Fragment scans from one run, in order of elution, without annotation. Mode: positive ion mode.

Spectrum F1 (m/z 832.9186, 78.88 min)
 ProductMz          I
  184.0734        100
  300.3259         92
  338.3783         39
  832.9208         25
  744.8324          4
  328.3580          4
  282.3159          3
  125.0003          2
  408.4547          2
  660.7390          2
  492.5521          2
  702.7990          1
  549.5667          1
  183.9937          1
  149.1245          1
  675.9078          1
  138.0576          1
  638.0594          1

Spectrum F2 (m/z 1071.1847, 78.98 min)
 ProductMz          I
 1054.0820        100
 1071.1937         31
 1053.0914         19
 1052.2302         14
  323.2803          5
  281.3030          4
  714.3242          3
  253.2796          3
  239.2389          3
  267.2512          3
  907.7502          2
 1054.7131          2
  655.8127          2
  950.3245          2
  449.5236          2
  921.2896          2
 1035.1489          2
  865.9482          2

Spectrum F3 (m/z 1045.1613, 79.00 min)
 ProductMz          I
 1028.3331        100
 1027.2185         37
  877.6604          9
  716.7792          8
  982.2758          8
  854.7780          8
  757.9973          7
  777.8653          7
  972.0767          6
  228.1277          5
  975.2737          5
  581.5308          5
  309.2655          4
 1025.8887          4
  808.8048          4
  834.0320          4
  608.9109          4
  927.2686          4

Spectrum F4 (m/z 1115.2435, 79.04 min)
 ProductMz          I
 1098.3359        100
 1097.3582         33
 1096.5623         10
 1071.5470          6
 1079.1294          6
  635.1441          6
  413.0331          5
  237.8976          5
  835.1346          5
 1052.1685          4
  606.7047          4
  503.7012          4
  893.3010          4
  888.9325          4
 1072.4316          4
  992.6123          4
  424.4545          3
  966.2725          3

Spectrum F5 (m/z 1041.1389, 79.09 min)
 ProductMz          I
 1024.2577        100
 1023.4640         98
 1011.5259         36
 1005.3331         23
 1006.3696         19
  728.7565         13
  774.0226         12
  856.1690         11
  730.0253         11
 1022.7570         11
  997.2562         11
  747.0163         10
  843.9559          9
  702.8491          9
  842.9926          8
  883.0508          8
  772.9778          7
  671.5739          7

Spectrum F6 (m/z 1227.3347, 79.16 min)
 ProductMz          I
 1210.5588        100
 1209.8840         77
 1192.5276         40
 1174.5044         33
 1176.6437         18
 1191.8601         15
 1171.4584         15
 1199.6163         12
  859.1227         11
 1156.2250         10
  723.9449          8
 1028.3157          8
 1048.3044          8
  821.8109          7
  763.7168          7
 1211.1918          7
  571.6935          7
  608.5267          6

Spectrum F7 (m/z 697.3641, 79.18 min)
 ProductMz          I
  680.3593        100
  323.3998         96
  340.0620         33
  580.7317         21
  678.8188         20
  551.7800          6
  599.7010          5
  560.5380          4
  193.1142          4
  207.1740          3
  395.4419          3
  415.3450          3
  440.8737          3
  653.8217          3
  310.7806          3
  584.9630          3
  595.5187          3
  330.3547          3

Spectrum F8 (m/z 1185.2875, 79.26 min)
 ProductMz          I
 1168.3701        100
 1167.3339          6
 1132.4867          4
 1150.4208          3
 1169.0194          1
 1062.0902          1
 1149.2869          1
  931.3978          1
 1115.2821          1

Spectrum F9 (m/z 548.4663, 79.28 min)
 ProductMz          I
  490.3235        100
  530.4981         60
  531.3406         55
  179.1858         14
  270.3182         14
  491.3637         12
  455.0272         12
  305.1796          9
  539.8217          9
  348.4267          9
  512.2621          8
  193.1438          8
  502.6745          7
  521.6079          7
  406.4911          7
  540.7294          7
  134.1431          6
  437.3636          6

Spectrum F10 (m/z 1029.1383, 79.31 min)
 ProductMz          I
 1012.2114        100
 1011.2564         20
  998.9619          4
  691.1042          3
  605.7986          3
 1012.9389          2
  864.9438          2
  755.7152          2
  609.7977          2
  745.2796          2
  735.4584          2
  239.1772          2
  660.5298          2
  817.8651          1
  993.6083          1
  688.7278          1
  534.7846          1
 1008.2051          1

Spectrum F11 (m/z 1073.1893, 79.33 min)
 ProductMz          I
 1056.1361        100
 1055.0745         33
  921.9927         13
 1034.2046          9
  944.0543          9
  717.8755          8
  237.7605          8
  573.5573          7
 1038.4491          7
  827.9015          6
  708.9050          6
  625.1088          6
  548.3938          6
  393.7616          6
  478.3778          5
  869.9149          5
  968.9609          5
  716.8513          5

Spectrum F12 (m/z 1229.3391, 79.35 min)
 ProductMz          I
 1211.5469        100
 1212.4891         56
 1194.3922         16
 1214.1550         13
 1193.4288         11
 1169.3369         10
 1227.4066          9
 1180.7002          9
  527.3463          9
 1173.3940          7
 1033.1259          6
  634.8418          6
  445.5244          5
  738.8503          5
  920.3486          5
  553.5640          5
 1203.6688          5
 1031.1959          5

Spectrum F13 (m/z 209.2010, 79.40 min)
 ProductMz          I
  149.0812        100
  191.0561         73
  167.0520         50
  139.1580          8
  168.2005          2
  189.8964          1

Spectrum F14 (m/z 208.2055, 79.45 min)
 ProductMz          I
  208.2060        100
  208.1695         24
  208.1360          1
  207.1942          1

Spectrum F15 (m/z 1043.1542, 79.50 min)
 ProductMz          I
 1026.3462        100
 1025.3992         83
  997.2590          8
 1013.2767          6
 1008.4292          6
  944.8597          4
 1006.3433          4
  524.0281          4
 1014.2719          4
  788.5956          4
  743.9171          3
  950.2432          3
 1009.5443          3
  353.1367          3
  885.8374          3
  803.9191          3
  704.8315          3
 1007.1538          3

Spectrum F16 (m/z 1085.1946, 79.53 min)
 ProductMz          I
 1068.1863        100
 1067.1600         46
 1050.2642         15
  994.6071          5
  801.8015          5
  995.9291          4
  900.9324          4
 1025.7549          4
  545.8364          4
 1048.9585          4
 1010.7404          4
  704.7301          4
  640.6641          4
  772.9893          3
  971.3569          3
  991.4209          3
 1013.0506          3
  758.0246          3

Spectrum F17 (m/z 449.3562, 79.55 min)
 ProductMz          I
  290.2229        100
  291.2497         92
  142.1226         85
   99.1318         39
  289.3039         36
  308.2577         35
  309.3189         34
  431.2900         20
  307.1428          8
  391.3516          7
  432.3369          5
  149.1005          5
  393.1004          4
  394.3785          4
   87.0559          4
  371.3170          3
  349.4312          3
  375.4288          3

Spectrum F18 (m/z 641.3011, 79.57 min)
 ProductMz          I
  624.2274        100
  267.2589         53
  340.0691         16
  623.0430         12
  524.7310          5
  606.4934          4
  139.1326          3
  609.7982          2
  581.3732          2
  583.4591          2
  474.3506          2
  283.3311          2
  592.8216          2
  625.4521          2
  591.2960          2
  548.5502          2
  455.5204          2
  449.4615          2

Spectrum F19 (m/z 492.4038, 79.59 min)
 ProductMz          I
  447.4290        100
  475.3082         81
  474.2980         78
  448.2618         45
  434.2688         34
  483.9087         27
  362.2169         22
  456.2939         20
  433.5053         19
  449.3616         19
  432.6593         14
  367.3643         12
  458.3683         10
  112.0180         10
  390.2753         10
  465.6598          9
  457.4857          9
  384.1365          9

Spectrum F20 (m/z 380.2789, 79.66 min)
 ProductMz          I
  362.4396        100
  321.2839         47
  363.2839         39
  338.3735         14
  292.1814         11
  324.3852         11
  101.0486          9
  336.2845          9
  364.0176          8
  345.3278          8
  227.2433          7
  267.1644          7
  240.2065          6
  325.2971          6
  238.1097          6
  154.0855          5
  139.1654          5
  280.3376          5

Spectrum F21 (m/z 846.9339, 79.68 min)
 ProductMz          I
  356.3887        100
  846.9363         35
  590.6589         14
  184.0735         10
  338.3780          8
  534.5947          7
  828.9296          5
  300.3264          3
  576.6421          2
  296.3267          1
  510.8287          1
  400.1064          1
  761.9514          1
  296.2052          1
  299.2413          1
  189.2118          1
  677.3312          1

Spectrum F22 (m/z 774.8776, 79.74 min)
 ProductMz          I
  774.8785        100
  775.1625          1
  775.2258          1
  775.2921          1
  774.5751          1
  774.6324          1
  775.0961          1
  774.5123          1
  775.3586          1

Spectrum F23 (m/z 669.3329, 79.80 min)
 ProductMz          I
  652.1766        100
  295.2501         83
  340.1319         29
  552.6455         26
  650.6741         10
  550.9941         10
  277.3018          9
  609.7859          4
  566.8178          3
  311.3314          3
  584.4034          3
  661.3019          3
  436.0928          3
  525.4492          3
  617.3719          3
  524.6270          3
  660.4597          2
  577.4770          2

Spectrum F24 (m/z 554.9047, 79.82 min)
 ProductMz          I
  537.7880        100
  536.6381         12
  538.6557          4
  298.3270          3
  354.2672          2
  497.4086          2
  496.4073          2
  358.3536          2
  545.3788          2
  495.5997          2
  522.2225          2
  382.3018          2
  468.1501          1
  327.1486          1

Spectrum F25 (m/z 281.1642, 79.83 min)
 ProductMz          I
  150.0267        100
  151.0278         77
  149.0237         52
  241.9879         23
  232.9673         11
  195.2470         11
  269.8853         10

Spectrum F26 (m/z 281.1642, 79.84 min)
 ProductMz          I
  207.0599        100
  206.0431         29
  205.0364         29
  151.1253         14
  150.0239         12
  263.2808         10
  148.9863          9
  245.2100          3
  181.1635          3
  190.2411          2
  238.1625          2
  235.2055          1
  169.1188          1
  132.9903          1
  123.0519          1
  207.9523          1
  246.2206          1
  224.2409          1

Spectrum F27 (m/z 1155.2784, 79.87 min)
 ProductMz          I
 1137.9093        100
 1138.5814         27
 1070.6812         23
 1095.6797         18
 1120.4382         16
 1042.4117         16
 1123.2557         15
  811.7570         14
 1122.2693         12
  546.6642         11
 1109.4364         11
  725.4417         10
 1066.2102         10
 1125.6055         10
  580.9314         10
  884.0920          9
  899.0456          9
 1118.8431          8

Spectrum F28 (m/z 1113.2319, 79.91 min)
 ProductMz          I
 1096.2374        100
 1095.2242         24
 1078.1897          5
  356.3453          5
  281.2979          4
  992.2438          4
  239.2776          3
  951.2691          3
 1055.3993          3
  309.3169          3
  860.9548          3
  351.1988          3
 1006.3128          2
  225.2180          2
  237.2972          2
  936.2526          2
  547.9236          2
  393.4548          2

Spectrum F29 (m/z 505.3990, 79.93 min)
 ProductMz          I
  487.4738        100
  497.1338         62
  488.4581         29
  445.4092         29
  447.2304         23
  446.5023         19
  296.2868         18
  475.5814         18
  395.4019         17
  251.2433         16
  316.3587         15
  379.7296         14
  483.4643         13
  281.0677         13
  343.1671         13
  437.6967         10
  388.2530          9
  463.3154          9

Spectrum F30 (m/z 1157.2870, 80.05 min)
 ProductMz          I
 1140.3582        100
 1139.2957         32
 1094.5490         17
 1127.7908         14
 1148.4412         13
 1001.1729         11
 1041.1431         11
  596.7111         10
  810.1379          9
  253.2511          9
  899.1737          8
  856.1216          8
  768.7514          7
 1119.5416          7
 1099.5634          6
 1098.1918          6
  788.7499          6
  632.6490          6

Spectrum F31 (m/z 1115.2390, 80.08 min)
 ProductMz          I
 1098.1259        100
 1077.4451         10
 1097.0364         10
 1096.2866          9
  672.8684          9
 1008.3788          8
  239.1914          7
  945.5092          6
  984.1080          6
  942.9091          6
  861.5801          6
  959.1837          6
 1029.1826          5
  904.0182          5
 1099.0145          5
 1041.3940          5
  875.3261          5
  606.8157          5

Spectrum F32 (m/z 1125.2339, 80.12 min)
 ProductMz          I
 1109.4143        100
 1108.3175         60
 1091.4014         52
 1118.1207          8
 1070.3098          8
 1066.5671          7
 1053.3445          7
  532.5249          6
  565.7039          6
  559.7570          5
  802.0172          4
 1080.6058          4
  450.4926          4
 1110.1367          4
  843.0926          4
  929.1982          4
  491.7512          4
  972.2639          3

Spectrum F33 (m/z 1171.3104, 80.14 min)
 ProductMz          I
 1154.0989        100
 1153.3174         47
 1123.4707         36
  862.2029         33
  919.8476         33
 1042.1243         31
 1113.4492         27
  811.1977         27
 1136.6051         26
  776.8331         23
 1010.2151         21
  270.1693         21
  544.4523         21
  630.3520         20
  328.3918         20
  589.8468         19
  356.7804         19
  874.2021         18

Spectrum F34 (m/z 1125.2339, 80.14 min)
 ProductMz          I
 1125.2335        100
  109.1019          7
  135.0051          7
  382.8184          7
 1029.7905          7
  126.0218          6
  608.3282          6
  665.3893          6
  227.7494          6
  361.7462          6
  184.0316          6
  380.0409          6
  686.0118          6
  374.9950          6
  755.4450          6
  444.3473          6
  620.7700          5
  809.8843          5

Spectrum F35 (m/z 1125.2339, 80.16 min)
 ProductMz          I
 1108.2169        100
 1107.2411         42
 1090.3038         26
 1116.7322         10
 1075.3488         10
 1067.3702          8
 1108.8187          7
  828.0366          6
 1027.0684          6
 1068.6387          6
  719.1708          6
  871.0843          5
 1089.3854          5
  673.8845          5
 1081.2551          4
 1065.2672          4
  578.6941          4
  634.7752          4

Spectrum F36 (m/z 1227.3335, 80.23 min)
 ProductMz          I
 1210.3231        100
 1211.1025          3
 1173.5294          2
 1174.4957          1
 1192.3396          1

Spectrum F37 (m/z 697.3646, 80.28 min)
 ProductMz          I
  323.3732        100
  680.4376         85
  679.7562         50
  580.7273         28
  340.0448         20
  678.7094         16
  311.3624          8
  639.3812          6
  223.2853          4
  362.3410          4
  383.3546          3
  667.8392          3
  621.5930          3
  637.4333          3
  626.6264          3
  439.2724          2
  566.5365          2
  263.3316          2

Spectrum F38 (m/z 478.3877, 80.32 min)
 ProductMz          I
  460.2505        100
  461.3370         52
  420.2797         44
  421.2733         28
  419.0899         28
  446.2613         16
  309.2518         16
  418.2832         12
  310.3781         11
  352.2116         11
  372.2250         10
  443.2661         10
  436.8951          9
  376.8490          9
  334.3051          9
  390.2858          9
  123.0748          8
  240.2621          8

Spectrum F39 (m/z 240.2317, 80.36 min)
 ProductMz          I
  182.0475        100
  180.1680         98
  194.1382         82
  223.2660         82
  181.1396         80
  222.1917         52
  166.1478         35
  140.1550         27
  164.2061         25
  207.2204         22
  199.8960         19
  123.1591         15
  198.1065         14
  155.1860         13
  212.1385         12
  136.1751          9
   72.9311          8
  148.1845          6

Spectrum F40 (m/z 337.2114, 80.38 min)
 ProductMz          I
  319.3300        100
  301.2828         62
  165.1600         49
  253.1700         37
  179.1653         30
  320.3455         30
  291.2657         29
  262.2267         21
  327.2812         19
  250.0842         18
  160.9185         18
  216.2625         14
  321.1922         13
  245.0753         12
  273.2852         11
  151.1911         11
  309.2167         10
  182.1250          9

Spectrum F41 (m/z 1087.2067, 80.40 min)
 ProductMz          I
 1070.2518        100
 1069.2048         37
 1064.4115         24
  848.9238         11
 1008.9438          9
  855.0614          9
 1022.2787          9
  636.7744          8
  985.8973          8
  623.2642          7
  605.8376          7
  850.8049          6
 1027.1746          6
  576.6812          6
  648.7788          5
  277.0908          5
  744.8757          5
  951.6588          5

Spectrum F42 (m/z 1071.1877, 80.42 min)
 ProductMz          I
 1054.2456        100
 1053.1761         18
 1011.0507          4
  941.3700          3
  372.2253          3
  715.6893          3
  743.9490          3
  805.0366          2
  529.6808          2
 1025.1239          2
  872.1638          2
  632.7737          2
 1036.3383          2
 1014.2154          2
  283.2918          2
  621.8644          2
  594.8065          2
 1039.4624          2

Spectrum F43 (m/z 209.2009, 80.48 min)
 ProductMz          I
  149.0592        100
  191.0185         81
  167.0466         52
  139.1724          8
  182.1608          7
  182.8952          1
  167.9871          1

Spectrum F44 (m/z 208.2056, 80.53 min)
 ProductMz          I
  208.2060        100
  208.1695         24
  208.1369          1
  208.2458          1
  207.1935          1

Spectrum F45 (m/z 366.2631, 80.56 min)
 ProductMz          I
  309.1556        100
  348.2962         78
  340.2070         39
  349.3853         31
  331.2241         18
  282.1397         16
  303.1674         15
  338.3128         13
  307.1606         12
  287.3000          8
  339.1094          8
  254.2068          8
  290.3610          7
  240.2714          6
  261.2850          6
  176.1549          6
  284.2762          5
  322.3726          5

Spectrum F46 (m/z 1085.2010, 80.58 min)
 ProductMz          I
 1068.2281        100
 1067.2976         49
  480.6807          8
  832.7898          8
  844.7600          5
 1055.6927          5
 1050.2502          5
  580.2135          5
  531.5344          4
  948.7969          4
  615.9825          4
  701.9039          4
  762.8099          4
  833.8021          4
  788.3663          3
  464.4586          3
 1049.3557          3
  881.0599          2

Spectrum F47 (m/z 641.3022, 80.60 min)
 ProductMz          I
  624.2347        100
  267.3253         37
  340.1055         21
  622.8490          9
  524.6008          7
  632.3400          4
  620.6347          3
  153.1885          3
  468.5094          3
  367.4154          3
  599.3488          3
  385.4508          2
  125.1364          2
  553.6631          2
  509.0036          2
  510.8967          2
  493.6600          2
  485.5728          2

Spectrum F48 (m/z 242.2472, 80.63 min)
 ProductMz          I
  184.1355        100
  182.0026         77
  196.2059         35
  183.0250         26
  206.8749         16
  169.1912         11
  200.0331          6
  141.0538          5
  156.1773          4
  148.1406          3
  141.9793          3
  130.1021          3
  199.0803          2
  167.1267          2
  114.1313          1
  226.2076          1
   72.0993          1
  119.0444          1

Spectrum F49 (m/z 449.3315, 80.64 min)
 ProductMz          I
  290.1719        100
  141.1078         91
  142.1852         90
  291.2529         82
   99.1091         33
  289.2182         30
  309.2259         30
  308.2433         27
   86.1236         18
  431.3136         14
  307.1567          7
  150.0529          6
  251.1596          4
  408.1735          4
  432.1626          4
  370.9704          3
  413.4743          3
  151.0915          3

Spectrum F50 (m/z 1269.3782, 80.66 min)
 ProductMz          I
 1252.4650        100
 1216.8474          3
 1234.5729          2
 1171.7271          2
 1239.6820          2
 1115.2881          2
 1012.2353          2
 1113.9810          2
  737.6819          2
  944.1844          1
 1132.3094          1
 1216.2407          1
 1157.5026          1
  749.9274          1
 1253.8665          1
 1098.4576          1
 1231.3998          1
 1209.3829          1

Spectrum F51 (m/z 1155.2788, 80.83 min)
 ProductMz          I
 1138.4814        100
 1137.5872         55
  370.2969         30
  549.8539         24
 1056.5106         23
  809.9984         20
 1022.2693         18
 1125.4333         18
  608.7418         10
  790.9320         10
  950.6804          9
  868.6797          9
  801.5955          8
 1136.4485          8
  840.7685          7
  847.0459          7
  578.1030          7
  289.9633          6

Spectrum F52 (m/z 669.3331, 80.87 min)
 ProductMz          I
  295.3548        100
  652.2453         98
  340.0708         30
  552.5272         28
  650.9093         16
  550.9871         11
  609.7643          7
  650.1671          6
  534.9375          5
  311.3220          5
  553.3500          5
  652.8826          5
  524.8179          4
  660.6299          3
  566.8711          3
  607.8329          3
  283.3252          2
  429.1324          2

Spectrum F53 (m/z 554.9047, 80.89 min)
 ProductMz          I
  537.9006        100
  536.6479         17
  296.2919          4
  497.3392          4
  495.1888          3
  354.4303          3
  414.1700          3
  539.0687          2
  496.4763          2
  357.4264          1
  220.0825          1
  524.4068          1
  270.2594          1

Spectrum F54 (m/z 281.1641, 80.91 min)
 ProductMz          I
  207.0929        100
  206.0987         50
  205.0754         24
  263.2999         16
  150.0234         14
  151.1403         10
  245.2610          8
  149.0984          6
  264.3233          5
  221.2830          3
  254.2569          2
  246.3042          2
  169.1810          2
  239.2314          2
  119.0878          2
  191.1285          2
  177.1194          1
  165.1807          1

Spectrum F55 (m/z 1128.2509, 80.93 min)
 ProductMz          I
 1111.3822        100
 1110.2961         56
  983.1451         10
  872.2991          9
 1090.2849          9
 1114.5548          8
 1091.9640          8
  955.9049          7
 1000.5565          6
 1065.9596          6
  638.7430          5
  753.7753          5
  567.9416          5
  295.2671          5
  832.5267          5
  769.0221          5
 1083.3026          5
  932.0372          5

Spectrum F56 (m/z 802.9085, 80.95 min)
 ProductMz          I
  802.9111        100
  803.2039          1
  803.2684          1
  803.4080          1
  803.3381          1
  802.6176          1
  802.5500          1
  803.1415          1

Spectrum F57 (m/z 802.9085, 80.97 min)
 ProductMz          I
  803.2042        100

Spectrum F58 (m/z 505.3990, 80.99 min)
 ProductMz          I
  487.4878        100
  488.5805         40
  497.0370         20
  447.3376         17
  445.3374         16
  378.4211         15
  393.3406         14
  361.3072         12
  449.3568         11
  181.1504         10
  445.9919         10
  478.4246          9
  367.3047          9
  470.4988          9
  350.3747          8
  392.4117          8
  265.1135          8
  318.3466          7

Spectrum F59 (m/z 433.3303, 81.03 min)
 ProductMz          I
  289.1414        100
  275.1379         96
  141.1489         72
  127.1199         62
   85.1097         35
  307.1688         34
  149.0710         28
  293.2052         26
  415.4541          8
  320.9572          5
  416.4331          4
  273.9240          2
  322.9972          2
  323.9099          2
  167.0870          2
  375.2366          1
  209.0161          1
  276.3028          1

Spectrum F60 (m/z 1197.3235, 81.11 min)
 ProductMz          I
 1181.4043        100
 1180.4257         92
 1142.7408         20
  878.0969         20
  830.9521         19
 1068.5804         15
 1110.5590         14
  992.1145         12
 1139.0415         11
  492.7727          8
  792.2950          8
  488.9799          8
 1152.3444          8
 1013.4573          8
  885.9590          6
 1178.9545          5
 1085.6302          4
  902.0850          4

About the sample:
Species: Homo sapiens
Mass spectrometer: LTQ Orbitrap Velos
Study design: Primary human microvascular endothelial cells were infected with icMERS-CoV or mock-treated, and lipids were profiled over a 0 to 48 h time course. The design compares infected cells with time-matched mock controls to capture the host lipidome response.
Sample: method: lipidomics, positive mode, HSS T3 column, LTQ Orbitrap Velos; treatment: icMERS-CoV infection; material: primary human microvascular endothelial cells; time: 24 h; extract: MPLEx chloroform phase (lipids)
Project: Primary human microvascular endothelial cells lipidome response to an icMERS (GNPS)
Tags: omics, lipidomics, MERS-CoV
